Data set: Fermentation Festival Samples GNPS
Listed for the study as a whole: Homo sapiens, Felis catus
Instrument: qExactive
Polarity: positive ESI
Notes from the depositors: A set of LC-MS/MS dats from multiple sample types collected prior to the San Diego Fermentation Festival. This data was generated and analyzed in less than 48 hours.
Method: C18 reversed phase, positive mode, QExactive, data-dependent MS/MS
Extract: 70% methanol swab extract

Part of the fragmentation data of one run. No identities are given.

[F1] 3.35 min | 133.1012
       Product m/z  RelativeIntensity
          105.0702                100
          133.1012                100
          131.0855                  5

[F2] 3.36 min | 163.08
       Product m/z  RelativeIntensity
          105.0338                100
          139.9821                 68
          116.9664                 13
          145.0647                  2

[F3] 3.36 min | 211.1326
       Product m/z  RelativeIntensity
          125.0961                100
          133.1011                 81
          113.0599                 57
          149.0596                 51
          175.1116                 49
          193.1221                 48
          147.1166                 39
          107.0857                 38
          101.0601                 32
          105.0701                 32
          105.0337                 31
          119.0857                 28
          175.1478                 26
          135.1167                 25
          157.1010                 25
          153.0908                 21
          151.1115                 18
          165.1273                 16
          211.1321                 16
          127.1116                 14
          109.0649                 13
          109.1013                 11
          125.0598                 10
          121.1012                 10
          193.1582                 10
          123.1169                  9
          129.0548                  8
          137.0961                  8

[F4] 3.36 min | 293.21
       Product m/z  RelativeIntensity
          107.0858                100
          127.1118                 94
          175.1479                 67
          123.0805                 65
          189.1271                 61
          125.0961                 59
          105.0701                 55
          193.1586                 55
          155.1065                 45
          275.2003                 44
          149.0961                 43
          133.1010                 40
          147.1167                 38
          151.1115                 35
          119.0856                 34
          135.1166                 31
          293.2099                 31
          165.1273                 28
          121.1011                 24
          137.0959                 23
          163.1115                 23
          159.1168                 22
          109.1014                 22
          177.1274                 21
          145.1011                 20
          207.1017                 19
          131.0856                 19
          135.0803                 19

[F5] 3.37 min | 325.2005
       Product m/z  RelativeIntensity
          325.1967                100
          289.1790                 29
          123.0805                 22
          109.0651                 22
          107.0858                 20
          137.0959                 20
          307.1905                 20
          125.0962                 19
          135.0803                 19
          119.0855                 18
          153.0911                 17
          165.0914                 17
          149.0959                 16
          161.0957                 16
          163.1117                 15
          121.1015                 14
          133.1009                 14
          121.0648                 13
          271.1694                 13
          145.1011                 12
          179.1071                 12
          193.1220                 12
          109.1012                 11
          151.1113                 11
          127.1113                 11
          151.0748                 10
          141.0903                 10
          139.0748                 10

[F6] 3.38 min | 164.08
       Product m/z  RelativeIntensity
          106.0371                100
          164.0786                 55
          105.0338                 44
          140.9820                 23
          139.9820                  7
          117.9663                  5
          116.9664                  3

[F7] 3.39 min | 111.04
       Product m/z  RelativeIntensity
          111.0808                100
          111.0443                 36

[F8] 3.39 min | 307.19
       Product m/z  RelativeIntensity
          307.1879                100
          107.0494                 19
          289.1796                 14
          131.0492                 13
          173.0961                 10
          149.0961                  8
          123.0808                  8
          163.1113                  8
          187.1114                  8
          271.1696                  7
          109.0650                  7
          159.0803                  7
          135.0805                  7
          145.1012                  7
          161.0959                  6
          147.0800                  6
          107.0860                  6
          133.0649                  6
          109.1014                  6
          137.0961                  5
          121.0650                  5
          193.1224                  5
          119.0857                  5
          125.0962                  5
          165.0910                  5
          111.0807                  5
          151.0744                  5
          181.0494                  5

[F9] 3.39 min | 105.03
       Product m/z  RelativeIntensity
          105.0338                100
          103.0545                  3

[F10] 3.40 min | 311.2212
       Product m/z  RelativeIntensity
          125.0962                100
          107.0858                 77
          193.1586                 72
          127.1118                 70
          175.1479                 65
          189.1273                 53
          109.1015                 49
          155.1066                 44
          123.0806                 42
          105.0702                 37
          275.2003                 37
          165.1272                 33
          149.0960                 29
          151.1115                 29
          133.1010                 28
          147.1166                 28
          211.1688                 24
          293.2106                 24
          135.1168                 24
          119.0857                 24
          127.0753                 23
          169.1219                 19
          121.1013                 19
          257.1902                 18
          137.0960                 17
          171.1161                 16
          217.1585                 15
          207.1376                 15

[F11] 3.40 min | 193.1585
       Product m/z  RelativeIntensity
          135.1168                100
          175.1480                 49
          133.1012                 47
          193.1586                 33
          107.0858                 23
          119.0857                 22
          105.0702                 12
          147.1167                 12
          161.0596                 11
          175.1121                  8
          133.0648                  7
          123.1169                  6
          123.0808                  4
          121.1012                  4
          137.0959                  4
          109.1013                  4
          151.1116                  4
          109.0652                  4
          169.9729                  3
          135.0811                  3
          111.0807                  3
          184.0931                  3
          157.1012                  3
          131.0856                  2

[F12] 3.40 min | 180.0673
       Product m/z  RelativeIntensity
          105.0338                100
          133.0173                 27
          151.0277                 10
          115.0067                  8
          174.9850                  8
          175.0271                  3
          106.0370                  3
          157.0161                  2
          136.0465                  2
          105.0696                  2
          138.9860                  2
          120.0891                  2

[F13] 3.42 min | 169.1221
       Product m/z  RelativeIntensity
          109.1014                100
          107.0858                 56
          133.1012                 56
          151.1116                 43
          123.1169                 34
          105.0701                 27
          105.0337                 27
          109.0651                 16
          169.1220                 14
          123.0806                 11
          111.0805                 11
          141.1270                 10
          113.0598                 10
          125.0959                  7
          133.0170                  7
          151.0755                  7
          113.0001                  6
          127.0753                  6
          125.0598                  6
          141.0544                  6
          151.0273                  5
          106.0371                  4
          141.0908                  3

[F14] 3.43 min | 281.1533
       Product m/z  RelativeIntensity
          211.0752                100
          281.1533                 35
          225.0908                 31
          197.0596                 23
          199.0752                 12
          239.1066                  8
          127.1118                  7
          147.0439                  6
          213.0910                  6
          177.0910                  4
          263.1420                  3
          205.0857                  3
          183.0806                  3
          155.1064                  3
          207.0804                  3
          159.0804                  3
          245.1535                  2

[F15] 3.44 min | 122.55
       Product m/z  RelativeIntensity
          116.9663                100
          105.0337                 48
          117.9663                 36
          100.0247                 28
          105.0702                  7

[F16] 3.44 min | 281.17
       Product m/z  RelativeIntensity
          211.0751                100
          225.0907                 32
          197.0596                 24
          199.0752                 11
          239.1063                 10
          213.0907                  6
          147.0440                  4
          127.1117                  4
          263.1425                  4
          177.0910                  3
          183.0802                  3
          207.0805                  3
          205.0858                  2
          155.1064                  2

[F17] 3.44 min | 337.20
       Product m/z  RelativeIntensity
          337.1981                100
          209.1167                 17
          125.0962                 10
          123.0809                  9
          135.0804                  9
          319.1902                  9
          121.1015                  9
          125.0595                  7
          151.0753                  6
          133.1011                  6
          111.0807                  6
          149.0961                  6
          109.0650                  6
          165.0906                  6
          109.1014                  6
          107.0861                  5
          153.0907                  5
          191.1066                  5
          137.0963                  5
          167.1071                  5
          119.0858                  5
          301.1755                  4
          165.1274                  3
          291.1104                  3
          141.0911                  3
          147.1169                  3
          145.1012                  3
          127.0753                  3

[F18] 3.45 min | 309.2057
       Product m/z  RelativeIntensity
          309.2035                100
          291.1945                 78
          205.1219                 52
          163.1116                 48
          123.0806                 43
          273.1845                 37
          125.0962                 32
          149.0960                 32
          107.0859                 31
          109.0651                 30
          121.1013                 28
          135.0805                 28
          145.1012                 26
          119.0858                 26
          223.1326                 25
          109.1016                 24
          229.0282                 22
          133.1013                 22
          153.0910                 22
          127.1120                 22
          137.0962                 21
          151.1118                 21
          193.1218                 20
          105.0338                 20
          147.1169                 17
          165.0909                 17
          209.1531                 17
          191.1422                 16

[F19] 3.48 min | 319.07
       Product m/z  RelativeIntensity
          261.0233                100
          220.9921                 18
          243.0129                 15
          105.0337                 11
          202.9806                  3
          319.0673                  2
          301.0557                  2

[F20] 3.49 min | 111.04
       Product m/z  RelativeIntensity
          111.0807                100
          111.0442                 43

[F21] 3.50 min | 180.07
       Product m/z  RelativeIntensity
          105.0338                100
          133.0171                 20
          151.0276                  8
          115.0069                  7
          173.0482                  4
          106.0371                  3
          112.9912                  2

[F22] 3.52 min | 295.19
       Product m/z  RelativeIntensity
          209.1171                100
          125.0597                 41
          121.1013                 41
          127.1118                 33
          107.0858                 33
          125.0964                 32
          133.1013                 30
          123.0805                 29
          191.1062                 28
          163.1115                 28
          109.1015                 26
          277.1792                 26
          135.1170                 25
          119.0856                 25
          277.2120                 25
          295.1873                 24
          151.1116                 24
          137.0958                 21
          109.0650                 21
          173.0954                 21
          159.1168                 21
          147.1169                 20
          105.0701                 18
          167.1071                 18
          161.0958                 17
          181.1227                 17
          135.0809                 17
          153.0912                 17

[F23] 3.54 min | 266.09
       Product m/z  RelativeIntensity
          105.0338                100
          253.0154                 55
          163.0752                 30
          235.0048                 29
          130.9790                 17
          182.9736                 13
          150.9839                 12
          212.9842                 10
          148.9895                  7
          209.0256                  6
          200.9848                  4
          194.9739                  3
          207.0310                  3
          187.0043                  3
          146.9736                  3
          254.0184                  2
          191.0154                  2

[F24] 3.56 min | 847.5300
       Product m/z  RelativeIntensity
          630.9494                100
          315.1440                 93
          476.0263                 92
          587.5038                 78
          745.0876                 77
          177.0901                 71
          163.9804                 66

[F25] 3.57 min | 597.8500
       Product m/z  RelativeIntensity
          579.3508                100
          481.2785                 71
          381.2261                 36
          455.2629                 35
          539.3174                 33
          395.2373                 20
          337.2024                 20
          191.0710                 18
          195.0680                 16
          167.0706                 16

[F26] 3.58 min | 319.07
       Product m/z  RelativeIntensity
          261.0233                100
          220.9921                 25
          275.0389                 24
          243.0126                 17
          301.0546                 13
          105.0338                 13
          319.0653                 11
          202.9813                  3

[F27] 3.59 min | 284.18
       Product m/z  RelativeIntensity
          163.0752                100
          105.0340                 35
          197.0118                 22
          106.0371                 11
          244.0638                  6
          261.0234                  6
          117.0911                  3
          123.0816                  3
          243.0639                  3
          100.0481                  3
          250.7322                  3
          266.1850                  3
          215.0219                  3
          199.0425                  3
          243.0916                  3

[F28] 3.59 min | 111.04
       Product m/z  RelativeIntensity
          105.5658                100

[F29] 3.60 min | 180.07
       Product m/z  RelativeIntensity
          105.0338                100
          173.0484                 13
          133.0172                 10
          115.0068                  7
          112.9912                  6
          131.0014                  4
          151.0276                  4
          106.0372                  3
          171.0325                  3
          157.0513                  2

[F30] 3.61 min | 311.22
       Product m/z  RelativeIntensity
          275.2001                100
          125.0961                 59
          107.0858                 58
          133.1011                 44
          293.2102                 39
          121.1012                 35
          109.1014                 33
          119.0858                 31
          149.0958                 29
          147.1167                 26
          163.1117                 25
          105.0701                 25
          145.1012                 23
          159.1167                 23
          135.1169                 22
          131.0855                 22
          111.0807                 21
          257.1894                 21
          123.0805                 21
          189.1121                 20
          153.0911                 19
          137.0960                 18
          167.1067                 16
          151.1116                 16
          139.1116                 16
          177.1275                 15
          123.1172                 14
          135.0806                 13

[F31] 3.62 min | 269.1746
       Product m/z  RelativeIntensity
          159.1167                100
          149.1324                 97
          269.1744                 81
          107.0858                 63
          133.1012                 43
          177.1273                 41
          121.1013                 38
          135.1168                 36
          117.0700                 32
          131.0855                 28
          111.0808                 22
          161.1324                 21
          195.1380                 21
          165.1272                 15
          105.0703                 14
          179.1430                 12
          109.1015                 11
          123.1170                 11
          135.0805                  8
          109.0648                  7
          119.0854                  7
          151.1119                  7
          127.1117                  6
          147.1165                  6
          149.0962                  6
          251.1640                  5
          127.0756                  5
          153.1273                  4

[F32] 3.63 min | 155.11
       Product m/z  RelativeIntensity
          109.1014                100
          137.0960                 15
          113.9639                 14
          155.1064                  7
          119.0857                  4
          109.0653                  3
          107.0859                  3
          131.9743                  2

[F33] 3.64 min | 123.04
       Product m/z  RelativeIntensity
          105.0338                100

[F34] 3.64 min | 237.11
       Product m/z  RelativeIntensity
          105.0338                100
          163.0752                 59
          115.0755                 22
          197.0123                  3
          121.1013                  3
          163.1113                  2
          109.0650                  2
          151.1119                  2
          109.1014                  2
          135.1165                  2

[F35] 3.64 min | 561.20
       Product m/z  RelativeIntensity
          323.0798                100
          295.0848                 80
          197.0120                 31
          313.0956                 20
          341.0898                 13
          215.0222                 11
          277.0739                  8
          179.0013                  5
          237.0432                  5
          399.1112                  5
          160.9895                  3

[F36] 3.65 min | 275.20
       Product m/z  RelativeIntensity
          275.2003                100
          133.1012                 38
          147.1168                 32
          119.0856                 31
          105.0701                 30
          145.1011                 22
          257.1887                 19
          159.1167                 17
          131.0856                 15
          107.0858                 14
          163.1120                 13
          169.1011                 11
          189.1268                 11
          121.1015                 11
          173.1322                 11
          157.1012                 10
          161.1322                 10
          183.1169                 10
          159.0439                  9
          135.1170                  9
          239.1789                  9
          109.1015                  9
          149.0958                  9
          117.0701                  9
          161.0969                  8
          257.1541                  5
          177.1273                  5
          123.0802                  5

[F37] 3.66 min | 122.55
       Product m/z  RelativeIntensity
          105.0338                100
          116.9662                 19
          100.0247                  7
          117.9659                  6

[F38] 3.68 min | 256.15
       Product m/z  RelativeIntensity
          163.0754                100
          105.0337                 46
          137.0962                  5
          121.0280                  4
          215.0345                  4
          165.0812                  4
          163.8633                  4
          232.0906                  3
          109.0645                  3

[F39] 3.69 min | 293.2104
       Product m/z  RelativeIntensity
          275.2003                100
          293.2107                 91
          151.1118                 73
          107.0858                 70
          149.0960                 62
          133.1013                 53
          125.0961                 53
          163.1116                 49
          119.0856                 48
          147.1168                 44
          145.1009                 40
          109.1014                 40
          123.0807                 40
          137.0960                 38
          161.0959                 35
          159.1167                 35
          177.1271                 34
          105.0702                 33
          257.1892                 33
          121.1014                 33
          131.0855                 27
          135.0805                 27
          173.1319                 24
          125.0600                 22
          153.0909                 22
          135.1165                 22
          165.1273                 21
          165.0901                 20

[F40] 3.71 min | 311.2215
       Product m/z  RelativeIntensity
          125.0961                100
          275.2001                 95
          107.0858                 81
          293.2105                 79
          109.1015                 45
          121.1013                 43
          133.1012                 42
          111.0806                 38
          123.0805                 36
          189.1118                 36
          149.0960                 35
          119.0858                 33
          159.1167                 32
          177.1272                 32
          151.1118                 32
          257.1895                 30
          161.0958                 30
          163.1116                 29
          135.1167                 29
          139.1112                 28
          145.1010                 28
          105.0703                 28
          147.1164                 26
          165.1271                 25
          153.0910                 23
          135.0804                 23
          137.0958                 23
          167.1066                 23

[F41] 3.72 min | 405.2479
       Product m/z  RelativeIntensity
          125.0961                100
          189.1119                 93
          245.1380                 52
          217.1431                 50
          227.1274                 45
          171.1015                 30
          107.0858                 24
          387.2387                 23
          143.1066                 15
          153.0908                 14
          369.2264                 14
          135.0805                  7
          199.1325                  6
          109.1017                  4
          123.0805                  3

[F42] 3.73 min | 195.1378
       Product m/z  RelativeIntensity
          135.1167                100
          195.1377                 96
          133.1011                 88
          149.1323                 76
          159.1167                 61
          107.0858                 55
          177.1272                 46
          131.0855                 36
          117.0700                 35
          121.1013                 28
          105.0701                 18
          121.0648                 16
          111.0807                 15
          151.1116                 14
          135.0806                 12
          109.1015                 11
          119.0855                 10
          123.1169                  8
          109.0649                  7
          149.0964                  6
          107.0495                  6
          167.1427                  4
          139.0752                  3
          153.0914                  3
          125.0596                  3
          147.1163                  3
          137.0959                  3
          125.0960                  3

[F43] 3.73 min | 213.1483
       Product m/z  RelativeIntensity
          149.1324                100
          107.0858                 68
          135.1168                 58
          159.1167                 57
          133.1012                 48
          121.1014                 41
          117.0700                 29
          131.0857                 28
          111.0807                 22
          195.1380                 22
          177.1273                 21
          123.1167                 14
          105.0701                 13
          109.1014                 12
          135.0806                  8
          125.0960                  8
          109.0651                  7
          113.0598                  7
          157.0856                  7
          121.0650                  7
          153.0906                  6
          119.0858                  6
          167.1429                  6
          151.1116                  6
          149.0963                  6
          175.0964                  5
          139.1117                  4
          213.1452                  4

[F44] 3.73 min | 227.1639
       Product m/z  RelativeIntensity
          109.1015                100
          125.0961                 95
          167.1428                 62
          107.0858                 61
          149.1324                 54
          153.0547                 53
          125.0599                 51
          151.1117                 50
          123.0804                 48
          189.1118                 45
          121.1012                 42
          209.1529                 36
          167.0702                 27
          133.1011                 26
          111.0807                 23
          209.1170                 23
          127.1121                 22
          135.0803                 22
          191.1424                 22
          191.1065                 22
          173.1327                 21
          163.1120                 19
          123.1167                 19
          171.1014                 17
          149.0231                 17
          153.0905                 16
          173.0954                 14
          131.0852                 13

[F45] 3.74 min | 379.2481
       Product m/z  RelativeIntensity
          379.2473                100
          209.1167                 81
          245.1159                 78
          153.0910                 69
          125.0960                 56
          127.1121                 52
          107.0858                 41
          133.1011                 36
          147.1167                 36
          149.0960                 35
          121.1013                 32
          109.0650                 32
          155.0700                 31
          145.1009                 30
          221.1530                 29
          151.1118                 29
          135.0804                 28
          123.0805                 26
          163.1112                 26
          105.0703                 24
          125.0597                 24
          155.1065                 24
          173.0807                 24
          109.1015                 24
          191.1067                 23
          165.1274                 22
          141.0908                 22
          119.0857                 22

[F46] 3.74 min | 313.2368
       Product m/z  RelativeIntensity
          277.2157                100
          109.1014                 83
          121.1012                 68
          147.1167                 59
          135.1168                 58
          125.0961                 58
          139.1116                 57
          149.1324                 56
          107.0858                 55
          133.1011                 49
          295.1326                 44
          119.0856                 43
          165.1273                 41
          111.0807                 40
          151.1116                 40
          161.1324                 35
          137.0960                 35
          123.0806                 30
          259.2052                 28
          295.2257                 27
          105.0701                 27
          249.2209                 23
          123.1169                 22
          173.1171                 22
          159.1167                 21
          155.1064                 20
          179.1429                 20
          195.1375                 18

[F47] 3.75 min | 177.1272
       Product m/z  RelativeIntensity
          177.1273                100
          159.1167                 41
          133.1012                 22
          149.1324                 16
          131.0856                 13
          117.0701                 11
          135.1167                  8
          107.0858                  7
          149.0233                  6
          105.0702                  6
          121.1013                  5
          135.0806                  4
          119.0859                  3
          149.0961                  2
          159.0803                  1
          121.0649                  1
          109.0650                  1
          107.0495                  1
          106.0415                  1
          149.0598                  1
          145.0281                  1
          111.0810                  1

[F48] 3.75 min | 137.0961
       Product m/z  RelativeIntensity
          137.0960                100
          109.1014                 65
          119.0857                 20
          109.0650                 14
          107.0859                  6
          122.0362                  3

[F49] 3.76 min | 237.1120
       Product m/z  RelativeIntensity
          115.0756                100
          105.0338                 67
          163.0752                 40
          125.0237                  4
          107.0859                  2

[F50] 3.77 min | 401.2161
       Product m/z  RelativeIntensity
          125.0962                100
          401.2147                 85
          111.0807                 56
          189.1120                 52
          175.0965                 52
          157.0858                 37
          227.1275                 35
          213.1119                 27
          107.0859                 20
          171.1017                 16
          139.0751                 13
          135.0805                 12
          129.0912                 11
          153.0911                 10
          229.1789                  8
          143.1066                  6
          383.2072                  4
          121.0645                  4
          109.1011                  4
          121.1012                  2
          163.1116                  2
          291.1950                  2
          293.2119                  2
          365.1895                  2
          139.1112                  2

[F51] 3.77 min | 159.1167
       Product m/z  RelativeIntensity
          159.1167                100
          131.0855                 29
          117.0700                 29
          105.0701                  6
          128.9507                  2
          157.1012                  1
          115.0544                  1
          129.0702                  1
          135.9454                  1
          144.0933                  1
